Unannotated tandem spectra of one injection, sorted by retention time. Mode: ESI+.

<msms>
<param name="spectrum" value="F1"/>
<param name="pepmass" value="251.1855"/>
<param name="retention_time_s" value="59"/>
<mz>101.0609 117.0913 166.0851 173.0852 175.1320 193.1455 207.1090 235.1061 235.1669 251.1845</mz>
<intensity>36 35 37 20 36 26 21 20 43 100</intensity>
</msms>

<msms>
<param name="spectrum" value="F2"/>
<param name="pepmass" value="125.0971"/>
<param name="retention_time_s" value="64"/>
<mz>87.9424 107.0096 107.0845 108.1080 110.0668 125.0943</mz>
<intensity>10 12 7 8 11 100</intensity>
</msms>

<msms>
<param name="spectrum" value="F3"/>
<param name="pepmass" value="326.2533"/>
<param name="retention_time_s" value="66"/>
<mz>117.0965 171.0629 207.1510 211.0768 220.0156 251.1807 293.2144 305.0379 309.1710 309.2294</mz>
<intensity>37 16 17 17 22 22 18 17 15 100</intensity>
</msms>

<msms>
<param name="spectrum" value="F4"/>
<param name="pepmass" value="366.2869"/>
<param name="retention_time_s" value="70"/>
<mz>157.1227 175.1338 184.0743 188.0725 189.0677 205.0963 207.0621 233.1696 349.1393 349.2646</mz>
<intensity>40 35 19 100 23 67 26 24 31 31</intensity>
</msms>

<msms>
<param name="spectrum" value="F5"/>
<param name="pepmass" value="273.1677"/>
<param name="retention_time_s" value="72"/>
<mz>114.0890 157.1027 179.1076 179.1423 191.1063 196.1206 245.0783 256.0481 256.1085 273.1678</mz>
<intensity>10 4 6 4 5 5 4 4 4 100</intensity>
</msms>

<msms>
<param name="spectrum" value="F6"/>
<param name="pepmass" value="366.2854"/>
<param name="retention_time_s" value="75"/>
<mz>99.0789 115.0772 149.0227 157.1207 175.1296 183.0959 188.0729 205.0964 207.0617 349.2601</mz>
<intensity>36 12 10 36 19 17 35 100 19 19</intensity>
</msms>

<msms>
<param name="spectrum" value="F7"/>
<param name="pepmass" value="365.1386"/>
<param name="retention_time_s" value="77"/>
<mz>115.0769 157.1215 167.0693 183.1007 188.0725 189.0723 205.0974 304.2089 349.2620 365.1370</mz>
<intensity>18 32 12 16 96 21 100 13 51 100</intensity>
</msms>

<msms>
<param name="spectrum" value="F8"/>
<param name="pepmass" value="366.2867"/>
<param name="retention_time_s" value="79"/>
<mz>115.0752 117.0868 146.0590 157.1219 183.0970 188.0716 189.0736 205.0970 206.1042 349.2601</mz>
<intensity>11 11 12 22 47 100 23 82 10 45</intensity>
</msms>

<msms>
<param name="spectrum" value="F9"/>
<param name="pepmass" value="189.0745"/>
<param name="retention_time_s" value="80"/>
<mz>118.0645 132.0832 142.0648 144.0793 146.0594 153.1370 160.0734 170.0557 171.0607 189.0752</mz>
<intensity>21 7 12 30 100 7 6 13 7 39</intensity>
</msms>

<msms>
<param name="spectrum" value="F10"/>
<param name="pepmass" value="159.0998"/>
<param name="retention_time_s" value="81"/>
<mz>97.0633 97.9668 117.9543 123.0814 136.0064 139.0151 141.0910 142.0950 143.0693 148.9775</mz>
<intensity>11 13 11 19 11 10 100 20 9 9</intensity>
</msms>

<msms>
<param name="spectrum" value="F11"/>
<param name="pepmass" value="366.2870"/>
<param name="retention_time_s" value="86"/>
<mz>101.0571 117.0906 157.1236 188.0720 205.0967 206.1020 209.0774 349.2539 350.2629 351.2370</mz>
<intensity>17 19 24 100 69 16 13 69 21 21</intensity>
</msms>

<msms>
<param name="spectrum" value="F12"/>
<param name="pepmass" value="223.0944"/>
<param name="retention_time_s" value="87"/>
<mz>86.0980 110.0189 139.1114 143.1100 177.0998 189.1270 205.0846 205.2038 214.0855 223.0971</mz>
<intensity>12 10 10 18 10 9 13 11 13 100</intensity>
</msms>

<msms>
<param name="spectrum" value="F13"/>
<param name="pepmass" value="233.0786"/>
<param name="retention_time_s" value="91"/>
<mz>101.0573 151.1077 158.0260 181.0875 193.0620 210.0723 213.9228 217.0868 217.1035 233.0757</mz>
<intensity>11 12 8 11 8 13 10 9 12 100</intensity>
</msms>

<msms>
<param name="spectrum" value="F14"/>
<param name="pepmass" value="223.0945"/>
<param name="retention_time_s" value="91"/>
<mz>133.1006 136.0858 156.9728 161.0150 165.1156 175.1187 204.0145 211.0494 216.1039 223.0930</mz>
<intensity>7 8 6 6 6 8 6 8 9 100</intensity>
</msms>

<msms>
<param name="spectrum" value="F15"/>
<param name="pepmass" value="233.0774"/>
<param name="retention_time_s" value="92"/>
<mz>95.0574 109.0499 145.1040 187.0977 190.1646 214.9853 217.1057 217.1395 231.1702 233.0780</mz>
<intensity>11 10 7 7 10 8 12 9 15 100</intensity>
</msms>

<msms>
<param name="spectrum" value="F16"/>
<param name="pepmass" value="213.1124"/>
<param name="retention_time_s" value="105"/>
<mz>97.1027 131.0885 133.0845 150.0649 153.0874 160.9997 169.0826 177.0939 195.1192 197.0861</mz>
<intensity>35 33 35 100 33 35 71 45 77 34</intensity>
</msms>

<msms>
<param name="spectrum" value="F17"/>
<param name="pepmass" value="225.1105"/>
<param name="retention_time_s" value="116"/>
<mz>141.0982 149.0940 153.0506 160.9681 163.1097 163.1480 189.1254 207.1024 207.1408 225.1098</mz>
<intensity>6 7 5 5 6 5 10 10 9 100</intensity>
</msms>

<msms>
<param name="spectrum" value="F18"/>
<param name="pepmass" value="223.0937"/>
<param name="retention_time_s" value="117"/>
<mz>95.0512 103.0750 125.0938 149.0579 178.1272 184.0748 188.0946 204.1055 204.9343 223.0940</mz>
<intensity>2 2 3 2 2 2 2 2 2 100</intensity>
</msms>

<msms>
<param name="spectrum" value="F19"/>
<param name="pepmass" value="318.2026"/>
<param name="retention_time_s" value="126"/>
<mz>116.0694 182.0554 194.0608 197.0797 200.1031 209.0791 263.0892 281.1008 316.2125 318.2039</mz>
<intensity>26 47 28 86 88 36 38 64 38 100</intensity>
</msms>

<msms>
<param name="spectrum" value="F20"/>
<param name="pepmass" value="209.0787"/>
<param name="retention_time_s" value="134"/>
<mz>99.0423 149.0602 149.0996 152.0427 157.0375 168.0702 169.1217 177.0567 194.0559 209.0760</mz>
<intensity>6 19 9 5 6 5 6 6 14 100</intensity>
</msms>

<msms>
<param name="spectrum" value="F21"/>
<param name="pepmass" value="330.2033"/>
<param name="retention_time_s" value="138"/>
<mz>105.0346 116.0727 123.0452 137.0608 149.0599 167.0717 200.1030 215.1413 312.1887 330.1995</mz>
<intensity>7 7 4 7 100 14 14 12 5 58</intensity>
</msms>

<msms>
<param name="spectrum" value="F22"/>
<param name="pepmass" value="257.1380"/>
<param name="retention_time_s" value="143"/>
<mz>123.1156 133.0662 134.0673 137.0585 141.0915 165.0930 183.1018 212.1662 239.1453 257.1353</mz>
<intensity>16 45 23 100 19 58 51 51 14 64</intensity>
</msms>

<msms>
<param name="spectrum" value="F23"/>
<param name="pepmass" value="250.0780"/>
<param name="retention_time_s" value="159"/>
<mz>99.0819 107.0477 175.1306 191.1036 193.0624 201.0083 219.0170 231.1008 237.0347 250.0785</mz>
<intensity>11 21 12 21 29 12 18 11 13 100</intensity>
</msms>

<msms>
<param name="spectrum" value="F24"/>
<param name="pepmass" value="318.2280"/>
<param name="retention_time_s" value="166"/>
<mz>127.0734 149.0600 150.0631 173.1127 199.1338 200.1357 272.1039 283.1562 316.1328 318.2285</mz>
<intensity>6 10 6 5 100 15 7 20 8 93</intensity>
</msms>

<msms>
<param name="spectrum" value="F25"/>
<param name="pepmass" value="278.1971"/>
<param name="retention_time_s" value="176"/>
<mz>125.0948 139.1109 143.1052 185.1179 205.0683 211.0788 233.0945 243.1602 250.0990 261.1270</mz>
<intensity>9 8 26 10 12 11 19 100 8 26</intensity>
</msms>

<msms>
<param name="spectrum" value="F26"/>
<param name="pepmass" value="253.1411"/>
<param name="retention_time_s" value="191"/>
<mz>175.1100 177.0221 191.1046 201.1350 209.0792 219.1035 235.1585 237.1109 237.1636 253.1422</mz>
<intensity>8 5 6 5 6 5 5 5 7 100</intensity>
</msms>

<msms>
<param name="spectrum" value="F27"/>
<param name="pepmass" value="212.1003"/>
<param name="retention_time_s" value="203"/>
<mz>105.0334 106.0369 149.0597 150.0630</mz>
<intensity>35 3 100 11</intensity>
</msms>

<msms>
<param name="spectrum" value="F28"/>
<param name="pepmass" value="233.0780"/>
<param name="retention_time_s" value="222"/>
<mz>115.0618 158.1100 163.1098 173.1321 174.1110 178.0485 187.1467 217.1435 219.1507 233.0785</mz>
<intensity>5 5 6 5 5 7 7 5 5 100</intensity>
</msms>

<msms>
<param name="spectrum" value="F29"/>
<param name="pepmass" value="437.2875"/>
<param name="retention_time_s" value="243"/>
<mz>99.0459 181.0480 233.0760 335.1828 400.2188 419.2803 421.2241 435.2322 435.2717 437.2874</mz>
<intensity>6 5 5 5 4 5 5 45 38 100</intensity>
</msms>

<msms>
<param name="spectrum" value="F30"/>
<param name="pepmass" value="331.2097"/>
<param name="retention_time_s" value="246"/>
<mz>105.0311 143.0700 149.0600 209.1180 233.1553 251.1618 252.1652 279.1953 295.1872 331.2086</mz>
<intensity>5 5 58 18 4 35 6 6 15 100</intensity>
</msms>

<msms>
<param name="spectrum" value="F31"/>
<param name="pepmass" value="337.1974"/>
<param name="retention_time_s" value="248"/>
<mz>167.1235 209.0816 275.1691 304.1678 317.1715 319.1588 319.1856 320.1873 335.1843 337.1972</mz>
<intensity>3 4 3 2 3 3 4 4 19 100</intensity>
</msms>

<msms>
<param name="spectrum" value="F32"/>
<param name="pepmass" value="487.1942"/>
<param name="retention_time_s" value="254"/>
<mz>177.0563 178.0633 245.0835 261.1128 325.1428 326.1470 433.2602 451.2620 452.2752 485.2365</mz>
<intensity>10 14 6 33 100 17 6 12 7 17</intensity>
</msms>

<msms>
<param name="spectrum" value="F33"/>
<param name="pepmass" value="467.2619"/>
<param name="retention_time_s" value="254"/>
<mz>121.0366 227.1262 245.1394 251.1247 261.1080 431.2601 432.2685 449.2648 451.2647 465.2783</mz>
<intensity>20 32 38 68 26 48 19 32 19 100</intensity>
</msms>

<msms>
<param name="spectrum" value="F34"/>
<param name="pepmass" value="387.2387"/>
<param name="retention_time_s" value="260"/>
<mz>97.1028 99.0456 123.0774 189.1174 227.1295 351.2161 369.1261 369.2288 371.2152 387.2335</mz>
<intensity>22 21 25 27 20 31 22 32 22 100</intensity>
</msms>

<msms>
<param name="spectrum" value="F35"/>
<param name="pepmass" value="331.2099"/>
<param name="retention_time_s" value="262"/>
<mz>105.0361 119.0861 127.0753 149.0602 205.1219 211.0717 223.1346 251.1643 295.2305 331.2086</mz>
<intensity>7 5 5 61 5 5 5 17 10 100</intensity>
</msms>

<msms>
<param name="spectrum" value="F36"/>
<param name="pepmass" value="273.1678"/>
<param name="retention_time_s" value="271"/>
<mz>135.1202 141.0952 153.0903 157.1749 184.1218 193.1177 214.0911 266.1340 271.2742 273.1661</mz>
<intensity>6 5 6 5 5 5 5 5 5 100</intensity>
</msms>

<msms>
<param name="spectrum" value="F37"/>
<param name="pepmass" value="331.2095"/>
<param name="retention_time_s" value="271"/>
<mz>137.0607 137.0981 149.0590 150.0638 167.0697 226.2138 313.2143 329.1590 329.1962 331.2106</mz>
<intensity>7 5 78 9 10 8 4 7 6 100</intensity>
</msms>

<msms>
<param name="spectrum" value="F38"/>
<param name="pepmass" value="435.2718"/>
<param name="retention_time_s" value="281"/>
<mz>189.1095 227.1248 245.1360 399.2380 415.2297 417.2644 419.2329 433.2134 433.2546 435.2709</mz>
<intensity>4 6 4 6 3 3 3 4 15 100</intensity>
</msms>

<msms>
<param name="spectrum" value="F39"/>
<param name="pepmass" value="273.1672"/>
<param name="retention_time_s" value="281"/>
<mz>111.0447 113.1015 123.0784 193.1516 195.1387 195.1847 239.1565 255.1604 256.1675 273.1664</mz>
<intensity>4 6 6 4 16 5 4 30 13 100</intensity>
</msms>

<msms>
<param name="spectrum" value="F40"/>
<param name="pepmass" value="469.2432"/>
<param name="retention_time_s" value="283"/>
<mz>99.0443 99.0801 135.0845 193.1224 277.1824 281.1323 419.2820 435.2690 467.2548 469.2395</mz>
<intensity>16 17 10 12 12 11 11 10 41 100</intensity>
</msms>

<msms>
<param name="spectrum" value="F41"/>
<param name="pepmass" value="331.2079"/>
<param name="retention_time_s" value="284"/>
<mz>141.0861 143.1064 149.0603 150.0650 253.1819 278.2252 294.2145 311.2181 329.1965 331.2090</mz>
<intensity>9 7 95 10 7 6 7 9 9 100</intensity>
</msms>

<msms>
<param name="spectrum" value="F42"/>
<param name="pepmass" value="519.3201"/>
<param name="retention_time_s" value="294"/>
<mz>189.1100 217.1441 259.1544 387.2491 481.2934 483.2886 487.2545 501.3015 517.3136 519.3271</mz>
<intensity>14 12 9 12 9 13 9 20 40 100</intensity>
</msms>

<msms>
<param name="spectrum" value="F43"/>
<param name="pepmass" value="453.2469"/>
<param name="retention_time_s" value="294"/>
<mz>165.1265 183.1001 187.1505 209.1152 227.1312 373.2345 421.2652 433.2754 451.2663 453.2493</mz>
<intensity>18 13 16 27 36 12 12 13 95 100</intensity>
</msms>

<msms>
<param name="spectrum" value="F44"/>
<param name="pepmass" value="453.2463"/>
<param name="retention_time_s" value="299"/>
<mz>101.0580 146.1079 171.0995 199.0897 227.1309 233.1524 419.2466 433.2558 451.2688 453.2441</mz>
<intensity>9 15 13 11 15 9 10 8 76 100</intensity>
</msms>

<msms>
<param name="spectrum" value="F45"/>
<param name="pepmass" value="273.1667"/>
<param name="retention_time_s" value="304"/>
<mz>95.0845 97.0638 125.0952 201.1536 237.1724 237.1946 239.0581 243.1005 255.2027 273.1671</mz>
<intensity>5 4 4 4 4 4 3 4 3 100</intensity>
</msms>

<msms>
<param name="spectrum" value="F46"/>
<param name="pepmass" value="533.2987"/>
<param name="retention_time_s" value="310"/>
<mz>184.0756 347.0966 359.2458 417.2284 495.3355 499.2970 531.2460 531.3090 531.3617 533.2991</mz>
<intensity>10 7 9 7 7 6 6 14 11 100</intensity>
</msms>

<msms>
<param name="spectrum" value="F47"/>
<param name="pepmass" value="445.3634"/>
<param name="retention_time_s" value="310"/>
<mz>213.1144 227.1304 239.1670 245.1417 297.1295 321.2961 342.3000 343.3049 443.2329 443.2765</mz>
<intensity>3 5 4 3 4 3 100 16 5 3</intensity>
</msms>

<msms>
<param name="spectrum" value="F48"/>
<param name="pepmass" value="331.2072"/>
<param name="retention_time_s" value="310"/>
<mz>98.9820 105.0323 109.0991 149.0603 150.0658 208.0680 277.2163 315.2256 329.1898 331.2086</mz>
<intensity>5 6 7 89 11 5 8 7 6 100</intensity>
</msms>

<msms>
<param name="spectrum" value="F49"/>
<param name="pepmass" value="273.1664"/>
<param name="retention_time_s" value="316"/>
<mz>135.1118 173.1124 176.1160 217.1948 219.0555 229.0782 237.1881 254.2421 256.2662 273.1663</mz>
<intensity>3 3 3 3 3 3 3 6 6 100</intensity>
</msms>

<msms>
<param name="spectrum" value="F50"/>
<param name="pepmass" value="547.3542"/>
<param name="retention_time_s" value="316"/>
<mz>189.1135 217.1427 245.1387 359.2430 369.2273 387.2383 388.2434 529.3383 530.3351 547.3557</mz>
<intensity>31 19 27 43 39 100 18 56 19 49</intensity>
</msms>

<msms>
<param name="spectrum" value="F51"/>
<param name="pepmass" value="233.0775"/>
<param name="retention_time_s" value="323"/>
<mz>97.0356 119.0951 135.0780 163.0885 173.0895 181.1196 199.1093 212.1192 217.1461 233.0776</mz>
<intensity>11 11 7 12 13 9 11 16 10 100</intensity>
</msms>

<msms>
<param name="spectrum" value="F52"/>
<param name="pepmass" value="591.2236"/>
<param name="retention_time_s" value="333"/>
<mz>120.9555 137.0578 227.1259 245.1381 247.0580 289.1440 311.1255 557.3286 589.3039 589.3477</mz>
<intensity>17 24 40 24 16 100 60 21 15 25</intensity>
</msms>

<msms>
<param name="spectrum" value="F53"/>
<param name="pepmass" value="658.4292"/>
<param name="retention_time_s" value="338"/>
<mz>227.1271 308.2952 326.3021 337.1054 344.3148 345.3184 397.2216 415.2315 469.2441 639.3389</mz>
<intensity>39 55 22 18 100 33 28 38 21 23</intensity>
</msms>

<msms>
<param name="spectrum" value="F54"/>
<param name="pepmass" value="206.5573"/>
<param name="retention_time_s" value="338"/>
<mz>104.9992 105.0345 160.9930 179.0011 191.1276 195.0587 195.1520 197.0148 200.9808</mz>
<intensity>6 100 10 19 8 13 3 27 8</intensity>
</msms>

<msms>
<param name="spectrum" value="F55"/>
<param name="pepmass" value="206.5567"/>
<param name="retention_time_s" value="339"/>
<mz>75.0425 99.0462 105.0354 106.0306 131.0914 137.0125 178.1227 178.9989 187.1482 197.0116</mz>
<intensity>25 30 100 26 27 36 31 29 31 49</intensity>
</msms>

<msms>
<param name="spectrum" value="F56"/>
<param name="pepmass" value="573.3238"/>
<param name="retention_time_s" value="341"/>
<mz>213.1092 227.1294 337.1093 385.2202 397.2222 401.2171 415.2354 555.3214 556.3259 557.3235</mz>
<intensity>95 100 93 100 51 63 52 81 48 44</intensity>
</msms>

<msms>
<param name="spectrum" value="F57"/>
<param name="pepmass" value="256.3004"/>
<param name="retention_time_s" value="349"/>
<mz>95.0885 123.1165 193.1960 203.1834 211.2025 221.1887 239.1256 239.2037 240.2660 256.2997</mz>
<intensity>1 1 1 2 1 2 1 1 1 100</intensity>
</msms>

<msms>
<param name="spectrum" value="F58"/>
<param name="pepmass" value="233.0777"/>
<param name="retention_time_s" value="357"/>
<mz>99.0807 101.0572 131.0849 135.1172 157.1214 173.0568 173.0827 201.0581 217.1118 233.0788</mz>
<intensity>21 16 12 18 17 15 12 16 15 100</intensity>
</msms>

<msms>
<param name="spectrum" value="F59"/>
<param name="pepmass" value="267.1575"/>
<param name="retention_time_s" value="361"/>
<mz>102.0644 135.0785 135.1199 167.1049 189.0850 212.1196 225.1072 231.2211 251.1862 267.1560</mz>
<intensity>7 6 8 9 8 8 6 7 11 100</intensity>
</msms>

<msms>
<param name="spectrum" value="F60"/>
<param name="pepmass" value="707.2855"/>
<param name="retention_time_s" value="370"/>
<mz>227.1295 293.1778 365.1365 366.1382 367.2378 687.4095 691.4424 704.4247 704.5204 705.4266</mz>
<intensity>11 7 100 36 7 8 7 8 13 16</intensity>
</msms>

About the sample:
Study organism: Homo sapiens
Acquired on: maXis
Study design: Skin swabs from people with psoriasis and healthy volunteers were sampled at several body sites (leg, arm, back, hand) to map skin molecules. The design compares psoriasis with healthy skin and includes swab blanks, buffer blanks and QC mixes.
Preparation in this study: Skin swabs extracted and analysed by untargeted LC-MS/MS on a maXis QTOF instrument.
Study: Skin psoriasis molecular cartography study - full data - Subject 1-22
